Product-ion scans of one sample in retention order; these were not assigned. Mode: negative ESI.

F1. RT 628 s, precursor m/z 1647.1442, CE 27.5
Ion m/z|RelativeIntensity
231.4950|131
254.7097|143
283.2657|232
305.2491|288
473.7024|198
526.6458|175
599.4623|183
838.8226|197
887.5623|999
1624.4178|207

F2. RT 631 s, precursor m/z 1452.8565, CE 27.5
Ion m/z|RelativeIntensity
101.0251|155
236.2483|155
260.2549|151
306.0825|999
307.2943|164
700.2396|172
1145.7670|259
1316.8368|161
1427.8955|177
1452.8525|939

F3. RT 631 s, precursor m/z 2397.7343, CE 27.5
Ion m/z|RelativeIntensity
255.2337|301
281.2486|999
283.2646|189
324.6352|116
327.2313|237
744.5536|455
745.5648|140
818.5619|213
1280.2736|128
1437.0260|157

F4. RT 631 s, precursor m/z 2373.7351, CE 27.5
Ion m/z|RelativeIntensity
238.0610|246
251.4761|220
255.2334|602
281.2495|999
303.2339|306
551.7216|285
744.5550|343
760.1760|280
794.5737|458
1926.0892|405

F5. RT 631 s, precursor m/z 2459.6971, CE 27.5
Ion m/z|RelativeIntensity
177.8661|595
209.7662|625
221.9002|573
291.9134|685
479.2660|618
501.1904|634
520.9629|643
574.4978|706
601.1854|684
1535.5348|999

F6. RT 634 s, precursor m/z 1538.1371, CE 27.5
Ion m/z|RelativeIntensity
255.2330|999
256.2365|192
281.2484|755
282.2522|98
480.3091|125
718.5396|90
719.5471|164
744.5530|140
745.5566|216
1257.8225|78

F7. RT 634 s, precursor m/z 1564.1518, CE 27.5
Ion m/z|RelativeIntensity
255.2333|349
281.2487|999
480.3105|62
744.5559|408

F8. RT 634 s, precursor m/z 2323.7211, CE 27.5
Ion m/z|RelativeIntensity
255.2333|323
281.2487|999
282.2516|71
480.3095|65
744.5555|470
745.5610|91

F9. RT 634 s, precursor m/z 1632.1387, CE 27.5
Ion m/z|RelativeIntensity
112.9871|999
222.6297|71
249.9207|66
255.2328|220
281.2485|540
282.2525|74
618.3594|106
744.5508|100
745.5557|94
901.1008|96

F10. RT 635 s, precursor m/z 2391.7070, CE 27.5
Ion m/z|RelativeIntensity
255.2337|296
281.2487|999
433.6831|117
496.1377|120
744.5535|522
884.3218|148
1111.1422|148
1471.0215|143
1636.8400|154
1870.5333|170

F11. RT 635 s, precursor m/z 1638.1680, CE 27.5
Ion m/z|RelativeIntensity
255.2333|244
281.2486|999
282.2513|221
283.2640|392
327.2333|492
328.2386|160
379.7697|127
547.0377|160
744.5641|206
745.5647|202

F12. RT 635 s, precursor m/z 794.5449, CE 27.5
Ion m/z|RelativeIntensity
91.9747|293
168.0446|34
255.2332|318
281.2174|46
281.2486|999
283.2638|69
303.2340|91
305.2486|59
480.3104|46
744.5579|71

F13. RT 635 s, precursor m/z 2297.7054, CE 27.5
Ion m/z|RelativeIntensity
169.3059|118
228.9560|123
241.7656|117
244.9889|119
255.2330|742
281.2485|999
718.5396|332
744.5590|395
1568.2567|203
1641.8081|223

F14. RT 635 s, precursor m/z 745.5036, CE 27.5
Ion m/z|RelativeIntensity
168.0441|61
224.0698|38
255.2332|396
256.2368|216
281.2487|999
282.2520|781

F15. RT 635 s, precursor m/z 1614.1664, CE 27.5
Ion m/z|RelativeIntensity
255.2343|246
281.2488|999
283.2642|259
288.6566|243
303.2330|660
321.3814|236
466.2113|247
794.5793|352
1261.2463|254
1266.0481|237

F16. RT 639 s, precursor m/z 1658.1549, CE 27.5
Ion m/z|RelativeIntensity
158.8740|262
217.9950|290
281.2489|999
744.5649|557
770.5734|468
1580.3192|465

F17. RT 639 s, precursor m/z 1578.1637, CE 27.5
Ion m/z|RelativeIntensity
197.9103|113
216.2775|141
217.3612|136
255.2333|368
281.2499|999
307.5250|136
357.6667|153
442.7451|196
602.5925|195
744.5556|395

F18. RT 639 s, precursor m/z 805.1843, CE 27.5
Ion m/z|RelativeIntensity
168.0440|35
255.2333|361
256.2365|76
281.2487|999
282.2520|218
480.3102|38
744.5562|36

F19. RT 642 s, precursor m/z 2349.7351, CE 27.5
Ion m/z|RelativeIntensity
255.2328|179
281.2486|999
282.2517|51
480.3102|34
488.3117|34
506.3215|42
744.5551|329
745.5583|87
770.5674|165
1426.7401|35

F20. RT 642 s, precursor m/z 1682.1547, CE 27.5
Ion m/z|RelativeIntensity
126.0219|458
139.5927|523
300.0083|701
303.2342|779
567.9002|889
713.9295|841
855.2849|950
1243.3361|999

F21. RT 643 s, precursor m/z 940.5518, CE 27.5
Ion m/z|RelativeIntensity
91.9716|265
91.9779|648
93.0518|104
112.9871|999
140.8598|104
223.2635|114
507.3399|129
687.6012|121

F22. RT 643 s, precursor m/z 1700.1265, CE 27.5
Ion m/z|RelativeIntensity
168.2614|642
192.9746|616
216.9976|629
259.8287|619
278.7682|667
406.7458|999
511.2959|899
717.4754|960
718.4979|940
988.9948|894

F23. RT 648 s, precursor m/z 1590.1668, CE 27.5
Ion m/z|RelativeIntensity
255.2331|148
281.2485|999
283.2653|67
307.2668|73
744.5561|157
770.5718|211
866.7421|66
973.3588|78
974.2640|70
1276.5825|75

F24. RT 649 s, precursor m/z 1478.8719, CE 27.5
Ion m/z|RelativeIntensity
158.0472|158
222.9357|106
306.0841|999
515.1010|108
644.5939|106
704.6149|105
970.5356|105
1171.7842|244
1440.2104|132
1478.8727|730

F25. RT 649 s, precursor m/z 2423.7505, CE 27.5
Ion m/z|RelativeIntensity
255.2328|167
259.2434|69
281.2487|427
283.2641|451
303.2328|999
304.2352|77
508.3399|80
744.5539|268
794.5765|476
795.5717|106

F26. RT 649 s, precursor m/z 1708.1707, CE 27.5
Ion m/z|RelativeIntensity
135.1018|626
137.1017|640
139.7646|603
151.7942|587
217.1453|683
228.4390|633
345.9670|839
473.3912|824
497.1988|888
807.1675|999

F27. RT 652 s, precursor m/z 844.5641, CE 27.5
Ion m/z|RelativeIntensity
91.9734|273
91.9797|76
168.0442|57
224.0689|48
281.2487|209
283.2639|444
303.2332|999
307.2634|70
508.3430|64
715.1216|49

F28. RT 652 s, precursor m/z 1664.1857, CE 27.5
Ion m/z|RelativeIntensity
259.2432|65
283.2643|422
284.2675|91
303.2331|999
304.2364|240
508.3413|94
794.5715|244
795.5752|195

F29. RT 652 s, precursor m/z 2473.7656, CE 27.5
Ion m/z|RelativeIntensity
259.2426|59
283.2642|422
284.2675|33
303.2329|999
304.2356|61
508.3402|105
794.5706|452
795.5748|99

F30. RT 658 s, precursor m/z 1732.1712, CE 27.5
Ion m/z|RelativeIntensity
283.2646|350
303.2324|999
304.2374|195
380.8292|125
451.6040|147
709.0836|174
794.5684|377
795.5825|187
1003.4501|203
1009.6070|159

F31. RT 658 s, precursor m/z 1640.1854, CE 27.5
Ion m/z|RelativeIntensity
255.2334|193
281.2483|686
283.2637|431
303.2328|999
304.2368|214
307.2647|472
770.5701|214
771.5735|238
794.5755|205
795.5779|204

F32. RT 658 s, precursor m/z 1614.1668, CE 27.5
Ion m/z|RelativeIntensity
253.2169|152
255.2333|274
281.2492|877
283.2644|416
303.2329|999
508.3430|106
744.5537|370
794.5688|365
1054.1716|86
1445.2399|99

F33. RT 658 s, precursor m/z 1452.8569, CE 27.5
Ion m/z|RelativeIntensity
183.0082|172
306.0836|999
627.7781|171
805.8496|174
914.2280|177
939.4370|164
1145.7567|214
1323.8744|193
1452.8529|850

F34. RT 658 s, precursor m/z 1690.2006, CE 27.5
Ion m/z|RelativeIntensity
211.1043|225
272.7490|212
283.2649|581
303.2330|999
304.2380|264
329.2485|499
385.5954|266
619.5543|273
808.3928|309
1500.1455|326

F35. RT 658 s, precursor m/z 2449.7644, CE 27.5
Ion m/z|RelativeIntensity
281.2489|315
283.2642|613
303.2325|999
307.2655|437
317.3354|236
380.4120|229
770.5712|281
794.5710|582
1225.8060|289
1523.6267|245

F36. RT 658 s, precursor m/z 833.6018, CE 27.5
Ion m/z|RelativeIntensity
91.9735|791
279.2324|342
280.2356|353
282.2516|551
283.2460|601
284.2475|422
308.2675|417
309.2731|340
327.2308|999
328.2378|636

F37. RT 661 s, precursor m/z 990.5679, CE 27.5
Ion m/z|RelativeIntensity
74.0453|166
91.9744|999
112.9872|901
135.0153|191
156.1118|266
179.1184|220
242.2694|188
310.3208|210
409.1845|201
705.2488|228

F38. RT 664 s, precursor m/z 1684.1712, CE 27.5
Ion m/z|RelativeIntensity
279.2332|999
283.2647|292
314.1608|140
508.3448|146
523.0885|134
582.1873|148
770.5715|391
1306.2942|155
1419.8639|159
1619.4602|189

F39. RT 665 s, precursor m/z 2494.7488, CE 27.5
Ion m/z|RelativeIntensity
184.2104|519
313.5405|760
317.5902|755
595.7630|787
1290.0353|999

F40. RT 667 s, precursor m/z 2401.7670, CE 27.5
Ion m/z|RelativeIntensity
279.2332|999
280.2364|69
283.2644|332
508.3409|73
770.5713|471
771.5752|95

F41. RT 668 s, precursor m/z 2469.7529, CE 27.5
Ion m/z|RelativeIntensity
279.2335|999
283.2649|286
323.2601|116
323.4850|114
360.5944|140
576.2318|159
770.5726|585
871.3314|155
974.7631|161
1546.8270|170

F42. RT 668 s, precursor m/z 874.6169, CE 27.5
Ion m/z|RelativeIntensity
89.0250|999
91.9757|60
279.2330|207
283.2627|87

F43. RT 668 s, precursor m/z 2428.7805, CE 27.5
Ion m/z|RelativeIntensity
279.2332|999
280.2370|183
283.2636|384
284.2684|70
303.2327|191
309.2805|68
508.3386|114
770.5737|305
771.5794|194
796.5845|97

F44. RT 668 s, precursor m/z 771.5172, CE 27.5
Ion m/z|RelativeIntensity
168.0440|57
279.2329|999
280.2363|731
283.2643|345
284.2675|241

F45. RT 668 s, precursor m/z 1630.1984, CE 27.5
Ion m/z|RelativeIntensity
201.8559|38
279.2328|999
283.2639|312
305.7137|46
413.0946|57
501.0318|61
590.2200|61
680.2164|55
770.5802|304
810.9421|75

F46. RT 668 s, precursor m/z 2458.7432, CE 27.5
Ion m/z|RelativeIntensity
241.0117|170
283.2644|230
305.2484|217
419.2555|127
581.3107|125
701.3574|119
887.5671|999
888.5660|118
1728.8091|106
2114.0981|116

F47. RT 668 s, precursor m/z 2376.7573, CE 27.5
Ion m/z|RelativeIntensity
255.2343|251
279.2328|999
281.2486|410
283.2646|344
461.9538|288
503.2819|254
516.7812|266
744.5616|383
770.5682|420
951.9329|266

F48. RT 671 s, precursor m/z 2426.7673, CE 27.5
Ion m/z|RelativeIntensity
279.2334|999
283.2638|621
303.2322|403
340.5443|76
508.3399|133
592.2645|85
770.5689|457
771.5722|128
794.5764|135
2354.2122|119

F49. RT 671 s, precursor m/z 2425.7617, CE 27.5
Ion m/z|RelativeIntensity
279.2328|999
283.2646|481
303.2328|431
431.3672|256
488.6741|281
491.0543|259
734.9210|283
770.5751|685
1439.7915|371
1654.6620|321

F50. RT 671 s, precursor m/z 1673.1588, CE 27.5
Ion m/z|RelativeIntensity
152.9968|64
229.9755|51
241.0122|132
283.2650|169
305.2495|288
385.7414|54
419.2554|127
456.9289|89
581.3078|169
887.5654|999

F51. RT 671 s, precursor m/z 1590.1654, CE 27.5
Ion m/z|RelativeIntensity
253.2175|204
255.2342|190
279.2334|999
281.2493|880
283.2661|250
396.4182|158
744.5512|199
770.5637|244
771.5922|194
1431.4359|210

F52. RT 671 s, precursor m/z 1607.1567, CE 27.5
Ion m/z|RelativeIntensity
222.9873|159
274.9881|160
279.2335|999
280.2367|251
283.2640|481
284.3492|177
771.5758|310
804.6369|245
1064.0756|223
1415.6030|249

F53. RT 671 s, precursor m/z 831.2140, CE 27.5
Ion m/z|RelativeIntensity
168.0440|38
279.2331|999
280.2365|201
283.2644|323
284.2677|66
508.3394|40
770.5738|35

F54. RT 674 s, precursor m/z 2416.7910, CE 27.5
Ion m/z|RelativeIntensity
210.6868|250
218.6435|250
279.2329|999
283.2646|569
388.0052|344
488.1623|360
493.0818|332
783.9902|450
1200.6278|460
1821.8488|450

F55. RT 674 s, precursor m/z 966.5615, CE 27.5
Ion m/z|RelativeIntensity
91.9765|393
112.9870|999
126.1561|87
243.1627|87
375.6885|83
518.2157|111
523.2714|84
535.7142|87
572.3147|95
927.2701|111

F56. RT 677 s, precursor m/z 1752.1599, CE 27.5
Ion m/z|RelativeIntensity
131.5154|459
140.9917|572
141.1974|547
188.7147|657
263.3659|733
334.4465|807
418.5787|892
430.7474|788
806.9133|999
1120.0284|991

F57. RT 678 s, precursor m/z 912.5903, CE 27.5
Ion m/z|RelativeIntensity
75.1069|167
91.9733|553
127.0027|999
193.0229|195
279.2325|227
424.1141|216
439.8986|210
512.9225|209

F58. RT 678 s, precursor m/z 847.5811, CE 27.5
Ion m/z|RelativeIntensity
61.9883|999
91.9726|190
91.9787|173
279.2337|101
280.2364|110
530.1387|76

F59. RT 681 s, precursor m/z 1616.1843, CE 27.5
Ion m/z|RelativeIntensity
279.2332|999
280.2364|215
283.2644|329
284.2680|68
508.3391|52
770.5707|225
771.5765|183

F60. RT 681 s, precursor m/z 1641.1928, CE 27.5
Ion m/z|RelativeIntensity
239.2505|183
279.2333|999
280.2395|193
283.2648|540
303.2338|398
446.6095|207
683.6968|194
770.5797|260
795.1714|214
1165.6107|261

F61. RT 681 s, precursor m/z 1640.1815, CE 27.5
Ion m/z|RelativeIntensity
279.2328|999
283.2636|510
303.2334|559
325.3697|118
465.3002|116
523.8513|129
587.4863|143
747.8011|135
770.5715|396
794.5793|224

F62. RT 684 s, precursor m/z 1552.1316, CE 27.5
Ion m/z|RelativeIntensity
259.2431|91
276.9265|36
283.2645|468
303.2328|999
423.9604|45
480.3099|92
766.5425|148
836.9565|49
963.3881|52
993.0611|48

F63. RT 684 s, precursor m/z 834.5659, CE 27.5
Ion m/z|RelativeIntensity
140.0134|66
259.2425|79
279.2335|105
280.2370|113
281.2392|94
283.2419|82
283.2672|390
303.2329|999
327.2336|198
480.3097|91

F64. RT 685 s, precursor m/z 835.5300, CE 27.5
Ion m/z|RelativeIntensity
91.9754|703
208.9980|81
283.2664|456
284.2682|202
303.2335|999
304.2358|612
327.2335|191
328.2384|169
376.9222|92
608.3588|95

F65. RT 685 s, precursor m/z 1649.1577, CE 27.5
Ion m/z|RelativeIntensity
241.0112|171
281.2487|199
283.2645|195
366.4080|144
375.2722|150
464.4043|147
668.0713|146
863.5715|999
907.0899|161
1530.4490|199

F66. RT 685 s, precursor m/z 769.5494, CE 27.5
Ion m/z|RelativeIntensity
91.9779|479
185.0635|228
204.1402|241
283.2663|272
284.2682|518
285.2738|284
303.2338|386
304.2379|999
305.2408|382
308.3522|241

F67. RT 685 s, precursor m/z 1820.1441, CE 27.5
Ion m/z|RelativeIntensity
135.6858|422
177.8201|561
245.2302|663
423.4757|715
469.9985|700
755.2036|798
1076.0592|922
1423.5903|999
1766.4280|933

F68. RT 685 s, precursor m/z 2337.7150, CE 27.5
Ion m/z|RelativeIntensity
283.2654|311
303.2321|999
547.5280|156
649.9062|173
866.8394|181
1005.5135|188
1234.8167|228
1497.0565|180
1607.3361|210
1859.0370|261

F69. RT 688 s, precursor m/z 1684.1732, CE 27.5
Ion m/z|RelativeIntensity
255.6726|312
270.5668|336
271.6531|384
279.2338|999
289.7601|394
367.5096|438
371.2726|460
683.6422|475
952.1396|589
1132.4692|496

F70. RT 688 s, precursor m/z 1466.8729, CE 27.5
Ion m/z|RelativeIntensity
133.0375|179
158.0470|218
203.1315|215
218.0671|183
306.0832|999
821.0960|187
990.3530|190
1159.7937|229
1307.2358|230
1466.8696|915

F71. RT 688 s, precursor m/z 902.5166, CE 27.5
Ion m/z|RelativeIntensity
79.9943|140
91.9770|548
129.9386|173
283.2638|318
303.2329|999
327.2350|199
766.5379|227

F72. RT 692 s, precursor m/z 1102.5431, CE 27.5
Ion m/z|RelativeIntensity
91.9772|194
112.9872|999
180.0753|55
180.9744|164
248.9605|120
253.0125|55
780.9967|73

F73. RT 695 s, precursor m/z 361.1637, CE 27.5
Ion m/z|RelativeIntensity
51.0802|70
71.0139|71
91.9729|78
91.9777|118
113.0566|75
210.2009|85
210.8838|84
221.1556|552
236.1056|999
293.1754|287

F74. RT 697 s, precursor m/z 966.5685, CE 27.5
Ion m/z|RelativeIntensity
91.9721|131
91.9781|237
95.0184|91
105.0408|71
112.9873|999
302.1802|84

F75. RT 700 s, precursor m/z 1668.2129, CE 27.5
Ion m/z|RelativeIntensity
279.2333|144
283.2651|406
305.2485|999
329.2484|68
330.2537|54
406.7182|57
508.3354|65
796.5812|260
1238.7266|82
1256.6909|64

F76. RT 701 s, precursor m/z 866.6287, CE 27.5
Ion m/z|RelativeIntensity
91.9749|125
120.9887|30
287.2759|36
327.2357|34
331.2643|999
331.3047|46
474.3372|45
492.3466|129
753.0342|32
806.6038|113

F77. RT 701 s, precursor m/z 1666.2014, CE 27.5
Ion m/z|RelativeIntensity
161.7259|105
191.4029|115
279.2322|999
283.2644|827
287.0909|136
329.2491|607
770.5726|376
820.5874|238
1171.6967|174

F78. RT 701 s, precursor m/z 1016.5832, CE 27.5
Ion m/z|RelativeIntensity
91.9747|287
112.9872|999
214.9466|58
349.8065|68
358.2080|73
422.7792|66
557.4121|70
591.8383|73
635.0963|64
842.0411|67

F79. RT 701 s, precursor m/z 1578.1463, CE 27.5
Ion m/z|RelativeIntensity
154.6154|35
187.8719|39
201.5167|33
279.2333|999
283.2644|309
294.2965|42
460.8394|49
670.0745|67
742.5422|105
1511.6357|62

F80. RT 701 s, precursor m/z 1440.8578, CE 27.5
Ion m/z|RelativeIntensity
158.0485|209
224.8689|288
306.0840|999
370.1474|220
1268.2789|261
1440.8490|695

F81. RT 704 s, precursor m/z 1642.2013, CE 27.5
Ion m/z|RelativeIntensity
208.1201|108
279.2329|919
283.2637|540
305.2482|999
366.5954|128
396.7585|142
453.9730|162
770.5704|414
796.5894|394
987.1783|182

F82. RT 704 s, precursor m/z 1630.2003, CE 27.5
Ion m/z|RelativeIntensity
191.6675|340
219.7456|325
281.2491|881
283.2635|658
305.2481|999
336.0044|320
502.5755|329
651.6388|416
796.5945|461
833.4893|436

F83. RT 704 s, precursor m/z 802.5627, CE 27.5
Ion m/z|RelativeIntensity
78.8754|134
91.9717|466
91.9782|696
111.9161|123
255.2337|383
279.0832|153
279.2326|999
286.2615|135
323.1732|180

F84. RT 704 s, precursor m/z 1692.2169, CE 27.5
Ion m/z|RelativeIntensity
283.2646|698
285.2589|165
305.2488|999
306.2524|231
329.2491|716
330.2517|194
796.5884|240
797.5934|149
820.5857|219
821.5941|170

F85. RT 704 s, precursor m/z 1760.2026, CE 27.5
Ion m/z|RelativeIntensity
186.1460|501
232.1439|594
233.1921|718
283.2641|999
305.2479|810

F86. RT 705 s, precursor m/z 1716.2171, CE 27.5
Ion m/z|RelativeIntensity
283.2639|555
285.2594|150
329.2492|999
330.2526|222
385.9841|103
387.9310|95
662.1531|96
820.5859|328
821.5908|140
1415.5345|127

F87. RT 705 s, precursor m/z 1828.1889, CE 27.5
Ion m/z|RelativeIntensity
305.2487|733
575.1442|705
638.4460|683
652.4109|729
652.5193|670
666.2324|758
670.4846|724
934.7091|874
1228.7819|958
1527.5231|999

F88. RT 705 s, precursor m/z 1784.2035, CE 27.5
Ion m/z|RelativeIntensity
139.3857|539
150.4760|530
176.8217|593
194.1591|640
275.5098|887
275.5419|799
403.5905|842
670.8433|999

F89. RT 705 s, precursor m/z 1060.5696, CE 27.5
Ion m/z|RelativeIntensity
91.9771|483
112.9871|999
155.0746|96
188.1010|84
241.8909|109
312.2328|97
340.0300|106
394.0036|104
480.3274|109

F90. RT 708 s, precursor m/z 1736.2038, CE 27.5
Ion m/z|RelativeIntensity
191.8767|365
213.9410|341
263.3263|416
266.7855|477
305.2488|999
796.5762|564
824.5437|527
934.1351|525
1211.5220|544

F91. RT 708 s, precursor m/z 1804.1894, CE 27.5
Ion m/z|RelativeIntensity
179.2548|599
208.9983|711
232.4577|694
234.2403|733
245.0932|706
305.2473|854
855.1040|999

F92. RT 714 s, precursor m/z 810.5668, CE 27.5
Ion m/z|RelativeIntensity
91.9726|90
91.9787|57
259.2428|78
279.2333|161
283.2642|34
303.2329|999
338.0325|35
621.9716|43
774.5005|37
810.5624|42

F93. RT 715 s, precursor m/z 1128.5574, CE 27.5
Ion m/z|RelativeIntensity
91.9728|287
91.9791|155
112.9873|999
180.9738|138
182.0300|83
184.1627|91
255.7703|88
667.0096|102
680.9553|108
900.6650|122

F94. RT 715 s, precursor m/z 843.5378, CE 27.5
Ion m/z|RelativeIntensity
91.9740|999
176.1630|184
249.2372|220
327.2328|396
328.2375|223
360.0256|231
398.9237|187
436.5108|212

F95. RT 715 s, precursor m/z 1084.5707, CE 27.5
Ion m/z|RelativeIntensity
91.9737|410
112.9872|999
128.8585|115
138.0566|123
216.8484|108
464.9664|112
730.2797|146

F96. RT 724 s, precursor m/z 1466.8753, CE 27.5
Ion m/z|RelativeIntensity
158.0471|458
306.0837|846
323.2234|340
448.0686|317
742.0157|368
858.2986|408
1058.8948|355
1073.2275|357
1466.8732|999

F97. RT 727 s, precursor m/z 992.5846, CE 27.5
Ion m/z|RelativeIntensity
81.9259|37
81.9730|36
91.0424|35
91.0920|41
91.9756|244
112.9871|999
959.9254|48

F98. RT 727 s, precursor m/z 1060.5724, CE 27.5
Ion m/z|RelativeIntensity
84.0612|46
86.0043|46
91.9734|239
112.9871|999
180.9751|71
894.7234|56

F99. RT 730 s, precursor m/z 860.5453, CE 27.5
Ion m/z|RelativeIntensity
91.9737|702
201.2300|189
221.1904|178
221.2139|230
283.2646|737
285.2588|401
329.2502|999
484.6980|195
585.2672|185
652.7062|216

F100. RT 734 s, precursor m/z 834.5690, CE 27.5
Ion m/z|RelativeIntensity
89.0249|137
91.9731|191
167.8671|148
202.0172|150
264.2689|152
285.2602|290
327.2339|208
329.2466|999
427.9244|140
467.6600|156

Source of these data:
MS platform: Thermo Q Exactive Orbitrap
Run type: pooled QC
Sample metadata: chromatography: Reversed phase; Thermo Acclaim C30 (150 x 2.1mm,3um); material: Blood (plasma)
Dataset: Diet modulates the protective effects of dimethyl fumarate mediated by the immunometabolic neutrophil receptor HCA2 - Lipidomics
